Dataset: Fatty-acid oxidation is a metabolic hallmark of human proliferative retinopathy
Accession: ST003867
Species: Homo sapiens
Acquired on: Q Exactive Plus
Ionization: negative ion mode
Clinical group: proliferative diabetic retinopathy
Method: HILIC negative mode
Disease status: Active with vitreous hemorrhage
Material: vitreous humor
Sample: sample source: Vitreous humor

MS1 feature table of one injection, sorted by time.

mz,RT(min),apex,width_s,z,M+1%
175.035,15.75,1.8e5,7,-,-
119.017,15.76,7.3e5,3,-,-
110.993,15.76,5.2e5,8,-,-
141.001,15.76,1.7e5,1,-,-
89.024,15.78,1.3e6,4,-,-
78.967,15.79,1.8e5,3,-,-
105.989,15.79,1.4e5,3,-,-
141.017,15.80,1.0e6,2,-,-
100.934,15.80,2.4e5,23,-,-
141.001,15.80,1.5e5,5,-,-
89.024,15.81,1.3e6,2,-,-
212.058,15.81,1.7e5,10,-,-
177.040,15.83,1.0e6,13,-,-
119.017,15.83,7.9e5,12,-,-
91.985,15.85,1.9e5,18,-,-
89.024,15.86,1.4e6,3,-,-
96.977,15.87,2.9e5,13,-,-
89.024,15.87,1.3e6,3,-,-
109.996,15.87,8.0e5,5,-,-
110.993,15.88,4.9e5,4,-,-
177.040,15.89,1.1e6,5,-,-
110.993,15.91,4.9e5,2,-,-
78.967,15.91,2.1e5,4,-,-
141.001,15.91,1.7e5,5,-,-
